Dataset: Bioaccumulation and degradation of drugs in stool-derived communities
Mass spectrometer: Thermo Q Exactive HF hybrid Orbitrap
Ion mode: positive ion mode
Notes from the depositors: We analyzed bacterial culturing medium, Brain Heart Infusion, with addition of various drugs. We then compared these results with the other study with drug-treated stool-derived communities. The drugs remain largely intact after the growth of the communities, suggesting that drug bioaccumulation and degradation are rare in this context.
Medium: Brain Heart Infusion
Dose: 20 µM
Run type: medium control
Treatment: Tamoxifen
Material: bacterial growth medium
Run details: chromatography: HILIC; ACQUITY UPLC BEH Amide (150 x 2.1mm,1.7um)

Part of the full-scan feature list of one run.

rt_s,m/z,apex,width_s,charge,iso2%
48,376.0591,3.2e5,6,-,-
48,88.1125,4.5e6,12,-,-
48,159.9692,2.6e6,14,-,-
48,257.1496,2.6e6,4,1,-
48,113.9639,2.3e6,21,-,-
48,130.0864,2.2e6,6,1,-
48,118.0653,1.9e6,27,-,-
48,197.0921,1.9e6,3,-,-
48,180.9898,1.8e6,16,-,-
48,186.9809,1.7e6,16,-,-
48,168.1132,1.7e6,4,-,-
48,321.0695,1.5e6,3,-,-
48,97.9691,1.3e6,15,-,-
48,441.2707,1.3e6,4,1,-
48,139.9879,1.3e6,21,-,-
48,280.0430,1.1e6,4,-,-
48,493.2656,1.0e6,4,1,-
48,238.1073,9.7e5,4,-,-
48,425.9727,8.5e5,4,-,-
48,194.1037,8.0e5,3,-,-
48,223.9883,8.0e5,11,-,-
48,168.0656,7.2e5,4,-,-
48,455.2865,4.6e5,5,-,-
48,236.0529,4.5e5,4,-,-
48,123.0967,4.3e5,4,-,-
48,178.0863,4.1e5,6,-,-
48,319.1401,3.9e5,3,-,-
48,303.1549,3.7e5,6,-,-
48,434.1955,3.4e5,5,-,-
48,344.2180,2.6e6,10,1,-
48,110.0651,2.5e6,3,1,-
48,79.0090,2.0e6,5,-,-
48,245.1496,1.8e6,6,1,-
48,437.1166,1.5e6,3,1,-
48,116.1436,1.5e6,15,-,-
48,423.1030,1.2e6,3,1,-
48,211.1263,1.0e6,5,-,-
48,255.1339,9.6e5,6,-,-
48,70.0656,7.1e5,11,-,-
48,234.1336,7.1e5,3,-,-
48,327.1552,6.6e5,5,-,-
48,279.1331,6.4e5,8,-,-
48,294.0535,5.4e5,5,-,-
48,252.1342,4.1e5,7,-,-
48,268.1292,4.0e5,4,-,-
48,246.1337,4.0e5,6,-,-
48,123.0476,4.0e5,4,-,-
48,171.1128,4.0e5,8,-,-
48,307.9788,3.5e5,5,-,-
48,284.1604,3.3e5,7,-,-
49,98.5123,3.3e6,18,-,-
49,60.0449,3.3e6,48,-,-
49,299.0324,1.6e6,5,-,-
49,271.1652,1.4e6,7,1,-
49,210.1125,8.8e5,5,-,-
49,396.2129,6.9e5,4,-,-
49,192.0767,5.8e5,5,-,-
49,237.1345,4.7e5,2,-,-
49,478.1431,3.6e5,3,-,-
49,138.9953,3.2e6,16,-,-
49,86.0968,3.2e6,6,-,-
49,113.0348,9.8e5,3,-,-
49,267.1323,5.6e5,4,-,-
49,95.0607,5.4e5,7,-,-
49,464.1281,4.7e5,2,-,-
49,110.5220,4.7e5,11,-,-
49,153.1023,4.5e5,8,-,-
49,200.0853,3.2e5,5,-,-
50,129.0660,8.3e5,4,-,-
50,187.1077,7.2e5,4,-,-
50,143.0815,6.9e5,5,-,-
50,152.1434,3.3e5,6,-,-
50,340.0590,1.0e6,5,-,-
50,328.1767,6.0e5,9,-,-
50,249.0056,4.4e5,2,-,-
50,366.2003,3.7e5,8,-,-
50,132.0657,3.4e5,4,-,-
50,192.0689,1.2e6,6,-,-
50,179.0790,4.9e5,3,-,-
50,285.1444,4.5e5,9,-,-
50,108.0446,3.4e5,4,-,-
50,274.2740,3.2e5,7,-,-
51,172.0968,1.6e6,8,-,-
51,285.0167,1.3e6,5,-,-
51,480.1542,1.1e6,3,-,-
51,255.1704,6.0e5,6,-,-
51,239.1026,4.4e5,6,-,-
51,136.0618,3.9e6,7,1,-
51,197.1108,2.3e6,6,-,-
51,115.0868,1.7e6,6,-,-
51,398.0216,1.2e6,5,-,-
51,326.0432,1.1e6,4,-,-
51,466.1403,1.0e6,4,1,-
51,266.0902,8.8e5,5,-,-
51,280.0374,6.3e5,4,-,-
51,252.0842,4.0e5,4,-,-
52,252.1495,1.2e6,7,1,58
52,509.1808,1.1e6,4,1,-
52,344.2008,4.9e5,4,-,-
52,109.0226,4.1e5,11,-,-
